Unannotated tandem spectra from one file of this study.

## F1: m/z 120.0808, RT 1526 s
# m/e | Intensity [%]
120.0806 | 100
118.0650 | 1
103.0541 | 2
93.0698 | 1
